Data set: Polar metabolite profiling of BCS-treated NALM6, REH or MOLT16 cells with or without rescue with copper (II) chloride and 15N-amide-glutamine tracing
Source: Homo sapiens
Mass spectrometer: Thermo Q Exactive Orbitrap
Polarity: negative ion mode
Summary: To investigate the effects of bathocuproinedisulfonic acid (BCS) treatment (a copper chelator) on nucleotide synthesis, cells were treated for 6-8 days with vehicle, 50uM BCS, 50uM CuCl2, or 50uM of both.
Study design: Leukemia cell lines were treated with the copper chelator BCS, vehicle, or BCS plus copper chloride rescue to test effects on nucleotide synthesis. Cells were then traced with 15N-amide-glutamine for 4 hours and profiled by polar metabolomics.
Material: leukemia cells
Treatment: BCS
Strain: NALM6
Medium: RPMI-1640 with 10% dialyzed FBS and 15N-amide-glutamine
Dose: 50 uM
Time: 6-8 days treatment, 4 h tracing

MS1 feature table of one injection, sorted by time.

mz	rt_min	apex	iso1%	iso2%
258.970	4.42	1.6e6	-	-
207.983	4.43	2.1e6	-	-
257.948	4.43	1.5e6	-	-
259.865	4.43	7.7e5	-	-
394.923	4.47	2.0e6	-	-
258.012	4.50	1.9e6	-	-
230.996	4.50	1.3e6	-	-
263.972	4.50	1.1e6	-	-
150.003	4.50	9.8e5	-	-
259.964	4.52	1.8e6	-	-
243.991	4.52	1.6e6	-	-
198.987	4.55	2.0e6	-	-
200.984	4.55	1.9e6	-	-
108.005	4.55	1.9e6	-	-
259.998	4.55	1.5e6	-	-
395.008	4.57	2.0e6	-	-
395.015	4.57	1.8e6	-	-
394.924	4.59	1.3e6	-	-
261.990	4.60	2.0e6	-	-
367.007	4.60	1.5e6	-	-
242.005	4.60	1.2e6	-	-
246.970	4.60	1.1e6	-	-
236.970	4.60	1.0e6	-	-
247.978	4.62	1.8e6	-	-
258.012	4.62	1.8e6	-	-
147.016	4.62	1.6e6	-	-
274.001	4.62	1.4e6	-	-
255.235	4.62	9.9e5	-	-
139.031	4.65	2.0e6	-	-
218.991	4.65	1.7e6	-	-
259.966	4.65	1.7e6	-	-
205.992	4.65	1.4e6	-	-
176.985	4.67	1.5e6	-	-
153.947	4.67	1.3e6	-	-
310.978	4.69	1.8e6	-	-
78.906	4.69	1.0e6	-	-
168.047	4.72	2.2e6	-	-
395.015	4.72	2.0e6	-	-
101.025	4.72	1.6e6	-	-
275.013	4.72	1.3e6	-	-
247.978	4.74	1.7e6	-	-
108.005	4.74	1.6e6	-	-
202.015	4.74	1.6e6	-	-
154.995	4.77	2.2e6	-	-
157.012	4.77	1.6e6	-	-
243.991	4.77	1.4e6	-	-
382.948	4.77	1.3e6	-	-
258.187	4.79	7.2e5	-	-
307.127	4.79	1.6e6	-	-
94.981	4.79	1.4e6	-	-
140.992	4.84	2.2e6	-	-
258.020	4.84	2.1e6	-	-
261.990	4.84	1.7e6	-	-
260.093	4.84	1.6e6	-	-
259.872	4.84	1.3e6	-	-
255.236	4.86	5.2e5	-	-
394.923	4.86	2.2e6	-	-
306.843	4.86	1.9e6	-	-
141.986	4.89	2.2e6	-	-
259.093	4.89	1.5e6	-	-
201.998	4.89	1.4e6	-	-
259.964	4.89	1.4e6	-	-
261.222	4.91	1.2e6	-	-
230.004	4.91	9.1e5	-	-
88.107	4.91	1.7e6	-	-
263.972	4.91	1.6e6	-	-
76.748	4.91	1.0e6	-	-
286.972	4.94	1.9e6	-	-
227.012	4.94	1.1e6	-	-
255.236	4.96	7.9e5	-	-
218.991	4.96	2.2e6	-	-
306.843	4.98	1.5e6	-	-
275.013	5.00	9.2e5	-	-
367.007	5.01	1.4e6	-	-
307.129	5.03	1.8e6	-	-
255.253	5.03	5.0e5	-	-
230.996	5.03	1.1e6	-	-
309.993	5.03	9.7e5	-	-
310.978	5.06	1.6e6	-	-
259.870	5.06	1.5e6	-	-
395.022	5.06	1.3e6	-	-
395.015	5.08	1.4e6	-	-
229.894	5.08	9.8e5	-	-
257.935	5.10	1.7e6	-	-
258.012	5.11	2.2e6	-	-
259.963	5.11	1.9e6	-	-
274.001	5.11	1.6e6	-	-
364.992	5.13	2.0e6	-	-
260.095	5.13	1.9e6	-	-
244.008	5.13	1.6e6	-	-
379.978	5.13	1.1e6	-	-
260.090	5.15	1.3e6	-	-
275.013	5.18	2.0e6	-	-
88.106	5.18	1.9e6	-	-
138.970	5.18	1.7e6	-	-
261.990	5.18	1.4e6	-	-
236.969	5.18	9.2e5	-	-
259.964	5.20	9.7e5	-	-
257.944	5.20	2.2e6	-	-
307.128	5.20	2.0e6	-	-
141.986	5.20	1.9e6	-	-
258.016	5.20	1.7e6	-	-
76.748	5.23	1.3e6	-	-
258.874	5.28	2.2e6	-	-
259.095	5.28	1.9e6	-	-
199.991	5.30	1.8e6	-	-
257.935	5.32	1.5e6	-	-
205.992	5.32	1.8e6	-	-
258.964	5.32	1.3e6	-	-
307.129	5.34	2.0e6	-	-
307.009	5.34	1.7e6	-	-
78.906	5.35	1.8e6	-	-
147.031	5.35	1.7e6	-	-
88.107	5.37	2.1e6	-	-
259.096	5.37	1.7e6	-	-
260.091	5.37	1.2e6	-	-
395.030	5.40	1.6e6	-	-
259.872	5.40	1.6e6	-	-
263.972	5.42	2.2e6	-	-
217.983	5.42	2.1e6	-	-
154.996	5.42	2.0e6	-	-
153.947	5.42	1.5e6	-	-
246.970	5.42	1.5e6	-	-
260.095	5.42	1.4e6	-	-
259.874	5.42	1.2e6	-	-
126.970	5.44	1.9e6	-	-
258.187	5.46	7.8e5	-	-
364.991	5.47	2.2e6	-	-
154.049	5.47	1.4e6	-	-
302.015	5.49	8.8e5	-	-
255.236	5.49	5.5e5	-	-
236.969	5.49	2.1e6	-	-
310.978	5.49	2.0e6	-	-
306.844	5.52	2.0e6	-	-
259.094	5.54	2.0e6	-	-
305.979	5.54	1.8e6	-	-
258.874	5.54	1.5e6	-	-
76.748	5.54	1.3e6	-	-
243.991	5.57	2.1e6	-	-
257.948	5.57	1.9e6	-	-
259.964	5.57	1.7e6	-	-
167.006	5.57	1.6e6	-	-
257.940	5.59	2.2e6	-	-
138.970	5.59	1.4e6	-	-
88.107	5.61	1.9e6	-	-
246.970	5.66	1.6e6	-	-
153.947	5.66	1.5e6	-	-
259.965	5.68	1.1e6	-	-
259.097	5.69	1.5e6	-	-
78.906	5.69	1.4e6	-	-
245.977	5.69	1.4e6	-	-
263.972	5.69	1.4e6	-	-
247.978	5.71	2.1e6	-	-
233.987	5.71	1.9e6	-	-
395.046	5.71	1.4e6	-	-
230.080	5.71	1.3e6	-	-
310.978	5.71	1.2e6	-	-
307.129	5.73	1.8e6	-	-
395.760	5.73	6.9e5	-	-
259.966	5.73	1.2e6	-	-
243.991	5.76	2.2e6	-	-
258.875	5.76	1.5e6	-	-
260.090	5.76	1.4e6	-	-
202.015	5.76	1.4e6	-	-
395.038	5.76	1.2e6	-	-
395.995	5.78	1.8e6	-	-
257.952	5.78	1.8e6	-	-
155.978	5.78	1.6e6	-	-
230.079	5.78	9.5e5	-	-
277.983	5.78	8.0e5	-	-
198.015	5.81	2.1e6	-	-
263.972	5.81	1.9e6	-	-
259.094	5.81	1.4e6	-	-
395.023	5.86	1.9e6	-	-
394.923	5.86	1.9e6	-	-
394.915	5.86	1.8e6	-	-
126.970	5.86	1.2e6	-	-
140.992	5.86	1.1e6	-	-
230.996	5.86	1.1e6	-	-
306.841	5.86	9.6e5	-	-
396.176	5.86	7.8e5	-	-
428.933	5.88	1.2e6	-	-
309.993	5.88	5.5e5	-	-
80.965	5.90	1.8e6	-	-
139.999	5.90	6.6e5	-	-
292.965	5.90	5.0e5	-	-
379.978	5.92	1.4e6	-	-
261.991	5.93	1.6e6	-	-
255.234	5.93	1.6e6	-	-
283.988	5.93	1.4e6	-	-
246.006	5.93	1.3e6	-	-
277.944	5.93	1.2e6	-	-
625.950	5.93	9.6e5	-	-
396.934	5.93	7.3e5	-	-
310.977	5.95	4.3e5	-	-
427.939	5.97	1.5e6	-	-
148.995	5.98	1.8e6	-	-
257.956	5.98	1.0e6	-	-
368.009	5.98	5.7e5	-	-
260.002	5.98	4.7e5	-	-
123.016	6.00	2.0e6	-	-
307.003	6.00	1.9e6	-	-
202.988	6.00	1.4e6	-	-
189.980	6.00	9.0e5	-	-
258.874	6.00	8.0e5	-	-
261.222	6.02	3.0e5	-	-
257.960	6.03	1.9e6	-	-
307.004	6.03	1.7e6	-	-
259.970	6.03	1.5e6	-	-
139.024	6.03	1.3e6	-	-
178.988	6.03	7.5e5	-	-
200.985	6.03	7.1e5	-	-
286.920	6.03	6.7e5	-	-
78.906	6.03	6.5e5	-	-
306.841	6.03	6.5e5	-	-
197.007	6.03	6.1e5	-	-
247.977	6.03	6.0e5	-	-
294.994	6.03	5.5e5	-	-
260.091	6.03	5.3e5	-	-
776.959	6.05	2.3e6	-	-
87.997	6.05	1.9e6	-	-
306.967	6.05	1.7e6	-	-
243.991	6.05	1.1e6	-	-
139.999	6.05	1.0e6	-	-
587.996	6.05	9.4e5	-	-
369.002	6.05	5.7e5	-	-
122.026	6.05	5.4e5	-	-
263.972	6.05	4.9e5	-	-
128.037	6.07	1.6e6	-	-
108.005	6.07	1.1e6	-	-
259.966	6.10	3.0e5	-	-
242.177	6.12	5.0e5	-	-
395.177	6.15	2.1e6	-	-
145.016	6.15	1.5e6	-	-
200.014	6.15	1.2e6	-	-
228.008	6.15	7.5e5	-	-
259.963	6.15	6.9e5	-	-
372.958	6.15	6.0e5	-	-
382.982	6.15	4.2e5	-	-
225.998	6.17	2.2e6	-	-
177.980	6.17	2.0e6	-	-
148.995	6.17	2.0e6	-	-
205.975	6.17	1.8e6	-	-
261.974	6.17	1.8e6	-	-
230.010	6.17	1.7e6	-	-
395.166	6.17	1.6e6	-	-
176.985	6.17	1.5e6	-	-
126.970	6.17	1.3e6	-	-
305.979	6.17	1.2e6	-	-
306.844	6.17	1.2e6	-	-
233.978	6.17	1.2e6	-	-
336.020	6.17	1.2e6	-	-
813.921	6.17	1.1e6	-	-
176.019	6.17	1.1e6	-	-
175.487	6.17	1.0e6	-	-
218.975	6.17	9.6e5	-	-
122.026	6.17	9.3e5	-	-
138.970	6.17	9.3e5	-	-
247.978	6.17	9.0e5	-	-
87.997	6.17	8.9e5	-	-
140.992	6.17	8.9e5	-	-
261.990	6.17	8.2e5	-	-
170.993	6.17	7.8e5	-	-
310.977	6.17	7.2e5	-	-
205.983	6.17	4.8e5	-	-
260.091	6.20	3.3e5	-	-
259.096	6.20	2.7e5	-	-
347.026	6.24	1.3e6	-	-
71.014	6.24	9.1e5	-	-
776.959	6.24	8.2e5	-	-
307.004	6.24	8.2e5	-	-
392.037	6.24	6.6e5	-	-
137.106	6.24	6.4e5	-	-
283.264	6.24	6.2e5	-	-
270.043	6.24	6.2e5	-	-
215.988	6.24	5.6e5	-	-
165.042	6.24	4.6e5	-	-
302.015	6.24	3.1e5	-	-
259.964	6.24	2.6e5	-	-
368.010	6.26	6.6e5	-	-
584.977	6.26	3.2e5	-	-
152.986	6.27	1.0e6	-	-
154.059	6.27	6.5e5	-	-
273.006	6.27	6.1e5	-	-
127.005	6.27	3.7e5	-	-
365.037	6.27	3.4e5	-	-
241.975	6.27	2.3e5	-	-
102.020	6.29	2.1e6	-	-
148.045	6.29	5.4e5	-	-
153.947	6.29	4.2e5	-	-
286.920	6.29	4.0e5	-	-
115.005	6.32	4.7e5	-	-
594.979	6.34	2.2e6	-	-
394.763	6.34	1.9e6	-	-
351.011	6.34	2.2e6	-	-
258.093	6.34	2.1e6	-	-
94.996	6.34	1.1e6	-	-
205.975	6.34	6.5e5	-	-
408.047	6.34	4.1e5	-	-
625.950	6.36	2.0e6	-	-
394.923	6.36	2.0e6	-	-
277.996	6.36	2.0e6	-	-
395.941	6.36	1.6e6	-	-
416.948	6.36	1.3e6	-	-
278.984	6.36	1.2e6	-	-
395.995	6.36	1.2e6	-	-
395.016	6.36	1.0e6	-	-
587.996	6.36	8.4e5	-	-
292.965	6.36	7.0e5	-	-
321.001	6.36	4.9e5	-	-
395.756	6.36	4.5e5	-	-
261.990	6.36	3.4e5	-	-
244.008	6.36	3.3e5	-	-
198.003	6.37	1.7e6	-	-
261.974	6.37	1.4e6	-	-
307.004	6.37	1.3e6	-	-
230.010	6.37	1.3e6	-	-
258.004	6.37	1.3e6	-	-
152.986	6.37	1.2e6	-	-
199.992	6.37	7.4e5	-	-
233.978	6.37	7.2e5	-	-
202.988	6.37	6.9e5	-	-
136.042	6.37	6.4e5	-	-
306.843	6.37	6.0e5	-	-
353.975	6.37	5.7e5	-	-
259.964	6.37	5.1e5	-	-
167.989	6.37	5.0e5	-	-
168.047	6.37	4.9e5	-	-
395.045	6.37	4.6e5	-	-
156.003	6.37	4.5e5	-	-
139.031	6.37	4.2e5	-	-
241.021	6.37	3.9e5	-	-
78.906	6.37	3.8e5	-	-
259.966	6.37	3.6e5	-	-
174.014	6.39	6.3e5	-	-
241.975	6.39	4.0e5	-	-
259.868	6.39	2.8e5	-	-
307.130	6.41	4.1e5	-	-
373.022	6.41	4.1e5	-	-
382.982	6.41	2.7e5	-	-
143.109	6.42	3.5e5	-	-
352.016	6.42	3.0e5	-	-
395.022	6.44	4.6e5	-	-
88.106	6.44	4.1e5	-	-
157.125	6.44	3.6e5	-	-
257.868	6.44	3.3e5	-	-
390.037	6.46	1.6e6	-	-
394.923	6.46	1.2e6	-	-
383.047	6.46	4.4e5	-	-
396.179	6.46	4.0e5	-	-
593.982	6.46	3.8e5	-	-
256.237	6.46	1.8e5	-	-
127.005	6.49	5.0e5	-	-
198.987	6.51	3.5e5	-	-
426.954	6.51	3.0e5	-	-
258.012	6.51	2.6e5	-	-
153.994	6.54	2.1e6	17	-
229.959	6.54	1.8e6	-	-
83.025	6.54	1.6e6	-	-
289.038	6.54	1.3e6	-	-
258.089	6.54	1.3e6	-	-
217.021	6.54	1.2e6	-	-
91.030	6.54	1.2e6	-	-
277.009	6.54	1.1e6	-	-
277.996	6.54	1.0e6	-	-
428.932	6.54	9.5e5	-	-
94.996	6.54	8.5e5	-	-
365.994	6.54	8.4e5	-	-
226.019	6.54	7.6e5	-	-
366.986	6.54	7.5e5	-	-
337.013	6.54	7.3e5	-	-
395.023	6.54	6.4e5	-	-
555.020	6.54	6.3e5	-	-
319.003	6.54	5.7e5	-	-
378.970	6.54	5.4e5	-	-
242.177	6.54	5.1e5	-	-
246.024	6.54	4.7e5	-	-
294.994	6.54	4.2e5	-	-
205.975	6.54	4.2e5	-	-
307.126	6.54	4.2e5	-	-
78.906	6.54	4.2e5	-	-
201.022	6.54	4.1e5	-	-
261.989	6.54	3.7e5	-	-
394.893	6.54	3.4e5	-	-
139.007	6.54	3.4e5	-	-
363.037	6.54	3.3e5	-	-
258.024	6.54	3.2e5	-	-
395.758	6.54	3.2e5	-	-
394.878	6.54	3.1e5	-	-
197.914	6.54	2.7e5	-	-
372.958	6.54	2.4e5	-	-
244.007	6.54	2.2e5	-	-
271.035	6.54	2.0e5	-	-
293.176	6.56	4.2e5	-	-
230.996	6.56	2.4e5	-	-
395.180	6.56	1.0e6	-	-
813.923	6.56	6.8e5	51	-
395.015	6.56	5.6e5	-	-
369.002	6.56	2.5e5	-	-
192.024	6.56	2.2e5	-	-
